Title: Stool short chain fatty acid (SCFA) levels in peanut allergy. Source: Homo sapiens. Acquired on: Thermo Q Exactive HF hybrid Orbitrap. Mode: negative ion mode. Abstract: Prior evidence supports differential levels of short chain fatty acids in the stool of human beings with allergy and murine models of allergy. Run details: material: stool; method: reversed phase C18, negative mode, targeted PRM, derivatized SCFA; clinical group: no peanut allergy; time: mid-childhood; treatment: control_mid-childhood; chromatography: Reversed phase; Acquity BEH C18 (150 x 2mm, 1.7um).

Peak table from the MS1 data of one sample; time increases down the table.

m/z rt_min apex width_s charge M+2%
306.1210 4.93 2.0e4 5 - -
271.1050 4.93 1.9e4 3 - -
225.0549 4.93 1.9e4 4 - -
295.1053 4.93 1.9e4 9 - -
343.1274 4.93 1.9e4 2 - -
312.0951 4.93 1.8e4 5 - -
209.0175 4.93 1.7e4 5 - -
314.1010 4.94 3.4e4 52 - -
309.0955 4.94 2.6e4 13 - -
195.0598 4.94 2.3e4 12 - -
313.1168 4.94 2.1e4 5 - -
196.0834 4.94 1.8e4 2 - -
290.1009 4.94 2.9e4 33 - -
188.0671 4.94 2.8e4 3 - -
199.0833 4.94 2.8e4 61 - -
162.0494 4.94 2.6e4 52 - -
245.1156 4.94 2.3e4 28 - -
294.1111 4.94 2.3e4 7 - -
187.0386 4.95 2.5e4 34 - -
326.1009 4.95 1.9e4 5 - -
199.0735 4.96 3.8e4 6 - -
188.0664 4.96 2.7e4 3 - -
238.0733 4.96 2.5e4 6 - -
203.0761 4.96 2.1e4 7 - -
174.8864 4.96 1.9e4 2 - -
161.0555 4.96 2.7e4 13 - -
202.0831 4.96 2.0e4 7 - -
356.1117 4.96 2.0e4 3 - -
215.8681 4.96 1.9e4 3 - -
236.1151 4.96 1.9e4 3 - -
203.0337 4.96 1.9e4 2 - -
236.0675 4.97 1.9e4 11 - -
316.9478 4.97 1.7e4 2 - -
180.0520 4.97 3.4e4 47 - -
325.1167 4.98 2.4e4 6 - -
244.0946 4.98 2.2e4 10 - -
299.1263 4.98 2.2e4 2 - -
214.0388 4.98 2.0e4 3 - -
226.0579 4.98 2.6e4 32 - -
257.8192 4.98 1.6e4 1 - -
187.9412 4.98 2.3e4 14 - -
294.9535 4.98 1.7e4 7 - -
174.8864 4.99 1.9e4 4 - -
342.1321 5.00 2.1e4 20 - -
258.1109 5.00 2.0e4 3 - -
205.0363 5.00 1.9e4 4 - -
333.1319 5.00 1.8e4 4 - -
163.0271 5.00 1.7e4 4 - -
344.1114 5.00 3.0e4 49 - -
156.9397 5.00 2.4e4 7 - -
272.1155 5.00 2.2e4 5 - -
329.1007 5.00 2.2e4 9 - -
318.0957 5.00 2.0e4 2 - -
211.0622 5.00 1.9e4 7 - -
306.0958 5.00 1.6e4 2 - -
293.1006 5.01 4.4e4 49 - -
261.0741 5.01 3.9e4 64 - -
281.0892 5.01 3.7e4 42 - -
235.0947 5.01 3.0e4 83 - -
304.1165 5.01 2.8e4 8 - -
258.0635 5.01 2.7e4 12 - -
228.0523 5.01 2.4e4 11 - -
358.1272 5.01 2.1e4 16 - -
228.0988 5.01 2.0e4 16 - -
249.1104 5.01 2.0e4 2 - -
320.1114 5.01 2.0e4 5 - -
204.0410 5.01 1.9e4 5 - -
288.1216 5.01 1.8e4 3 - -
226.0498 5.01 1.8e4 2 - -
176.0225 5.01 4.6e4 68 - -
153.0490 5.01 3.5e4 74 - -
251.0898 5.01 3.0e4 55 - -
174.0513 5.01 2.9e4 14 - -
330.1323 5.01 2.4e4 8 - -
289.9368 5.01 2.2e4 6 - -
203.0761 5.01 2.2e4 5 - -
326.1010 5.01 2.2e4 10 - -
259.0838 5.01 2.1e4 2 - -
163.0697 5.01 2.0e4 8 - -
152.0013 5.01 2.0e4 7 - -
299.1006 5.01 1.8e4 3 - -
176.0934 5.01 1.8e4 5 - -
183.0768 5.01 1.8e4 2 - -
170.8700 5.02 2.3e4 5 - -
154.9273 5.02 2.2e4 9 - -
267.0849 5.02 1.8e4 2 - -
223.0736 5.02 2.2e4 7 - -
199.9808 5.02 1.7e4 1 - -
196.0834 5.03 1.9e4 2 - -
171.0767 5.03 1.9e4 1 - -
156.0486 5.03 1.8e4 1 - -
186.0435 5.03 1.8e4 4 - -
191.9457 5.03 1.9e4 2 - -
182.9211 5.03 1.8e4 4 - -
204.0355 5.03 1.6e4 2 - -
188.0669 5.04 2.0e4 1 - -
170.0119 5.04 2.0e4 6 - -
212.9789 5.04 1.8e4 3 - -
188.0666 5.05 2.7e4 2 - -
208.9338 5.05 2.0e4 8 - -
304.1165 5.05 2.5e4 6 - -
239.0684 5.05 2.5e4 11 - -
218.0336 5.05 2.4e4 6 - -
280.0954 5.05 2.0e4 8 - -
271.1050 5.05 1.9e4 5 - -
195.0598 5.06 2.0e4 2 - -
304.9143 5.06 2.2e4 3 - -
161.0556 5.07 2.6e4 8 - -
340.1166 5.07 2.2e4 3 - -
236.0675 5.07 2.0e4 3 - -
347.1111 5.07 2.0e4 3 - -
277.0943 5.07 1.9e4 5 - -
202.0831 5.07 1.9e4 5 - -
173.0228 5.07 1.8e4 7 - -
238.0733 5.07 2.0e4 6 - -
313.1168 5.07 1.6e4 2 - -
194.0929 5.08 2.3e4 5 - -
320.1114 5.08 2.3e4 2 - -
249.1105 5.08 2.0e4 3 - -
163.0697 5.08 1.9e4 5 - -
262.9118 5.08 1.8e4 3 - -
226.9273 5.08 1.8e4 6 - -
322.1159 5.09 2.2e4 2 - -
257.8192 5.09 2.0e4 4 - -
188.0667 5.10 2.8e4 4 - -
209.8334 5.10 2.7e4 16 - -
255.8222 5.10 2.5e4 8 - -
216.8299 5.10 2.1e4 4 - -
217.0496 5.11 1.7e4 4 - -
268.0843 5.11 1.5e4 2 - -
228.0523 5.11 1.9e4 7 - -
180.9574 5.11 1.8e4 6 - -
244.0945 5.11 1.8e4 3 - -
241.8919 5.11 1.7e4 4 - -
294.9535 5.12 1.9e4 2 - -
225.0550 5.12 1.8e4 4 - -
353.8962 5.12 1.7e4 4 - -
187.0733 5.12 1.9e4 3 - -
188.0672 5.13 2.1e4 3 - -
288.9367 5.13 1.8e4 5 - -
211.0622 5.13 2.3e4 4 - -
299.1263 5.13 2.2e4 6 - -
160.0701 5.13 2.1e4 2 - -
206.0335 5.13 1.9e4 3 - -
182.9211 5.13 1.9e4 4 - -
238.9315 5.14 2.1e4 12 - -
205.9374 5.14 1.7e4 3 - -
267.0849 5.14 1.4e4 2 - -
309.0955 5.15 2.0e4 3 - -
203.0761 5.15 2.0e4 6 - -
208.9341 5.15 1.9e4 5 - -
257.8193 5.15 1.7e4 1 - -
246.8864 5.16 1.6e4 2 - -
235.9443 5.16 2.5e4 10 - -
340.1166 5.17 2.4e4 4 - -
160.0144 5.17 2.2e4 9 - -
275.1265 5.17 2.1e4 3 - -
188.0664 5.17 2.0e4 2 - -
279.1100 5.17 2.0e4 2 - -
171.0768 5.17 1.8e4 8 - -
306.1211 5.17 1.7e4 4 - -
195.0599 5.17 1.7e4 3 - -
252.0892 5.17 1.6e4 2 - -
163.0697 5.17 2.0e4 3 - -
226.0499 5.17 1.7e4 1 - -
341.1119 5.17 1.7e4 3 - -
178.0808 5.18 2.0e4 3 - -
254.0789 5.18 2.0e4 5 - -
330.0960 5.18 1.8e4 4 - -
232.9444 5.18 1.7e4 3 - -
295.1053 5.18 2.1e4 10 - -
250.0581 5.18 1.9e4 7 - -
262.9119 5.18 1.6e4 5 - -
272.1156 5.19 2.4e4 14 - -
161.0558 5.19 2.4e4 5 - -
188.0653 5.19 2.3e4 24 - -
236.0676 5.19 2.1e4 3 - -
346.1272 5.19 2.1e4 8 - -
217.0497 5.19 1.8e4 1 - -
330.1323 5.19 2.4e4 17 - -
211.0623 5.19 2.3e4 4 - -
226.0580 5.19 2.2e4 18 - -
329.1007 5.19 2.2e4 7 - -
154.9273 5.19 2.0e4 2 - -
214.0388 5.19 1.8e4 5 - -
299.1264 5.19 2.1e4 10 - -
160.0701 5.19 1.8e4 2 - -
360.1055 5.20 4.3e4 9 - -
185.0675 5.20 2.5e4 39 - -
212.9826 5.20 2.1e4 30 - -
194.0930 5.20 2.1e4 7 - -
231.0630 5.20 2.0e4 3 - -
152.0014 5.20 1.9e4 4 - -
199.9808 5.20 1.7e4 6 - -
231.0524 5.20 2.2e4 3 - -
212.9790 5.20 2.2e4 6 - -
277.0943 5.20 2.0e4 5 - -
160.8919 5.20 1.7e4 3 - -
196.0835 5.20 1.6e4 3 - -
199.0735 5.21 4.2e4 15 - -
199.0388 5.21 2.5e4 52 - -
174.0513 5.21 2.4e4 11 - -
206.0759 5.21 2.3e4 39 - -
241.8919 5.21 2.2e4 2 - -
215.0786 5.21 2.2e4 16 - -
313.1169 5.21 2.0e4 10 - -
347.1112 5.21 1.9e4 2 - -
355.1277 5.21 1.6e4 4 - -
254.1048 5.22 2.5e4 5 - -
161.0552 5.22 2.1e4 2 - -
320.1002 5.22 2.0e4 6 - -
176.0935 5.22 1.9e4 8 - -
226.0468 5.22 1.9e4 2 - -
258.1110 5.22 1.9e4 5 - -
257.9582 5.22 1.8e4 2 - -
268.0844 5.22 1.7e4 4 - -
224.0940 5.22 1.6e4 3 - -
284.1269 5.22 1.6e4 3 - -
287.1264 5.22 2.7e4 31 - -
309.0955 5.22 2.3e4 8 - -
427.1477 5.22 2.3e4 4 - -
260.0902 5.22 2.0e4 5 - -
180.9574 5.23 2.3e4 6 - -
284.1003 5.23 2.1e4 12 - -
310.1161 5.23 1.9e4 10 - -
182.0929 5.23 1.8e4 2 - -
304.1166 5.23 2.4e4 8 - -
161.0555 5.24 2.1e4 4 - -
208.9339 5.24 2.4e4 2 - -
365.8840 5.24 2.0e4 6 - -
183.0769 5.25 2.0e4 4 - -
259.0839 5.25 1.9e4 7 - -
263.1039 5.26 3.4e4 49 - -
191.9458 5.26 1.7e4 2 - -
187.9413 5.27 2.2e4 19 - -
323.1111 5.27 2.3e4 11 - -
254.1048 5.27 2.1e4 2 - -
226.0468 5.27 2.1e4 2 - -
156.0487 5.27 2.1e4 10 - -
306.1210 5.27 1.8e4 7 - -
205.9375 5.27 2.2e4 3 - -
237.9302 5.27 1.9e4 8 - -
257.9583 5.28 1.7e4 3 - -
215.1048 5.28 2.4e4 3 - -
170.0119 5.28 2.3e4 15 - -
320.1115 5.28 2.2e4 11 - -
339.1325 5.28 2.0e4 9 - -
278.1260 5.28 1.9e4 3 - -
316.9480 5.29 2.4e4 25 - -
294.9535 5.29 2.2e4 11 - -
191.9457 5.29 1.6e4 3 - -
329.1007 5.30 2.2e4 2 - -
208.9334 5.30 2.2e4 4 - -
318.0957 5.30 2.1e4 6 - -
202.0831 5.30 2.0e4 6 - -
288.1217 5.30 2.0e4 13 - -
296.0902 5.30 1.9e4 6 - -
241.8921 5.30 1.9e4 6 - -
187.0734 5.30 1.7e4 3 - -
205.8667 5.30 2.7e4 77 - -
284.1268 5.30 2.1e4 2 - -
152.0014 5.30 2.0e4 5 - -
347.1113 5.30 2.0e4 6 - -
186.0436 5.30 2.0e4 10 - -
197.0464 5.30 1.9e4 7 - -
222.0518 5.30 1.9e4 2 - -
281.1006 5.30 1.9e4 2 - -
236.1152 5.30 1.8e4 2 - -
217.0497 5.30 1.8e4 6 - -
161.0546 5.30 2.4e4 15 - -
160.0144 5.30 2.3e4 3 - -
254.0790 5.30 1.9e4 2 - -
233.9846 5.30 1.7e4 4 - -
206.9723 5.31 2.5e4 32 - -
288.9367 5.31 2.1e4 3 - -
174.0513 5.31 1.9e4 9 - -
226.9274 5.32 1.4e4 1 - -
154.9274 5.33 2.0e4 3 - -
216.8299 5.33 1.9e4 38 - -
191.0192 5.33 4.5e4 263 - -
299.0555 5.33 3.4e4 6 - -
168.9886 5.33 2.1e4 7 - -
361.0464 5.33 2.0e4 3 - -
178.0809 5.34 1.8e4 2 - -
267.1101 5.34 2.5e4 17 - -
223.0736 5.34 2.4e4 23 - -
161.0557 5.34 2.4e4 16 - -
203.0762 5.34 2.4e4 39 - -
326.1011 5.34 2.3e4 8 - -
330.1324 5.34 2.3e4 4 - -
323.1111 5.34 2.2e4 4 - -
216.0129 5.34 1.9e4 8 - -
231.0630 5.34 1.9e4 5 - -
156.0487 5.34 1.8e4 5 - -
245.0681 5.34 3.1e4 36 - -
172.0720 5.34 2.8e4 7 - -
331.1163 5.34 2.8e4 16 - -
163.0697 5.34 2.6e4 8 - -
295.1055 5.34 2.6e4 16 - -
211.0623 5.34 2.5e4 7 - -
222.0519 5.34 2.5e4 3 - -
224.0940 5.34 2.2e4 6 - -
257.9583 5.34 2.1e4 4 - -
226.0468 5.34 2.0e4 2 - -
320.1114 5.34 1.9e4 4 - -
173.0228 5.34 1.8e4 4 - -
346.1273 5.34 1.8e4 2 - -
190.8879 5.35 1.5e4 4 - -
208.9340 5.35 2.2e4 4 - -
174.8865 5.35 1.7e4 2 - -
188.0672 5.37 2.7e4 26 - -
176.0935 5.37 2.5e4 7 - -
246.9420 5.38 3.2e4 159 - -
238.9316 5.38 2.2e4 17 - -
240.0626 5.38 2.1e4 2 - -
258.0636 5.38 1.9e4 1 - -
346.1271 5.38 2.4e4 4 - -
275.1265 5.38 2.4e4 24 - -
299.1264 5.38 2.3e4 6 - -
231.0525 5.38 2.1e4 2 - -
322.1161 5.38 2.1e4 9 - -
310.1161 5.38 2.0e4 4 - -
195.0599 5.38 1.9e4 6 - -
182.0929 5.38 1.9e4 2 - -
299.1009 5.38 1.7e4 2 - -
180.9575 5.39 1.9e4 6 - -
187.0733 5.39 2.3e4 4 - -
208.9337 5.39 2.1e4 3 - -
182.9211 5.41 1.9e4 4 - -
205.9374 5.41 2.1e4 2 - -
222.0518 5.42 2.2e4 5 - -
330.1323 5.42 2.6e4 8 - -
340.1166 5.42 2.3e4 16 - -
253.0580 5.42 2.2e4 3 - -
163.0697 5.42 2.1e4 6 - -
206.0931 5.42 1.9e4 3 - -
337.1171 5.42 1.8e4 3 - -
329.1007 5.42 1.7e4 2 - -
281.1159 5.42 1.7e4 4 - -
309.1218 5.42 1.6e4 3 - -
277.0944 5.42 2.0e4 9 - -
178.0808 5.42 2.0e4 8 - -
204.0410 5.42 1.9e4 1 - -
254.0791 5.42 1.9e4 2 - -
228.0988 5.42 1.8e4 8 - -
218.0336 5.42 1.7e4 5 - -
226.0579 5.42 1.7e4 2 - -
156.0487 5.42 1.6e4 3 - -
278.1260 5.42 1.6e4 3 - -
250.0581 5.42 1.5e4 3 - -
360.1055 5.43 3.6e4 7 - -
290.1009 5.43 2.5e4 30 - -
304.1166 5.43 2.4e4 13 - -
355.1277 5.43 2.2e4 6 - -
358.1273 5.43 2.0e4 12 - -
339.1325 5.43 2.0e4 3 - -
231.0630 5.43 2.0e4 6 - -
306.1210 5.43 2.0e4 7 - -
163.0271 5.43 1.9e4 2 - -
310.1163 5.43 1.8e4 4 - -
249.1105 5.44 2.1e4 5 - -
334.1272 5.44 1.8e4 9 - -
270.0847 5.44 2.2e4 4 - -
231.0525 5.44 2.0e4 5 - -
236.1151 5.44 1.6e4 4 - -
420.2734 5.45 2.8e4 5 - -
294.1105 5.45 3.7e4 6 - -
170.0119 5.45 1.9e4 8 - -
208.9339 5.45 1.9e4 3 - -
240.0996 5.45 1.4e4 1 - -
335.1112 5.45 3.1e4 5 - -
215.0338 5.45 2.3e4 34 - -
284.1003 5.45 2.0e4 5 - -
257.9582 5.45 1.8e4 5 - -
258.0635 5.45 1.8e4 3 - -
228.9552 5.45 1.7e4 2 - -
163.0253 5.47 3.1e4 8 - -
194.0759 5.47 2.9e4 48 - -
211.0623 5.47 2.5e4 13 - -
208.9339 5.47 2.3e4 3 - -
261.0995 5.47 2.3e4 34 - -
284.1268 5.47 2.1e4 3 - -
353.8962 5.47 2.0e4 5 - -
168.9886 5.47 1.9e4 9 - -
296.0901 5.47 1.9e4 6 - -
174.0511 5.47 1.9e4 1 - -
320.1114 5.47 1.8e4 3 - -
187.0733 5.47 1.7e4 1 - -
233.9845 5.47 1.9e4 7 - -
286.0949 5.48 3.8e4 23 - -
172.0719 5.48 2.5e4 5 - -
281.1158 5.48 2.5e4 14 - -
181.0514 5.48 2.4e4 13 - -
200.0228 5.48 2.3e4 8 - -
197.0464 5.48 2.3e4 5 - -
197.0828 5.48 2.1e4 2 - -
218.0568 5.48 2.1e4 3 - -
176.0935 5.48 1.9e4 4 - -
252.0892 5.48 1.9e4 5 - -
174.0511 5.48 1.8e4 2 - -
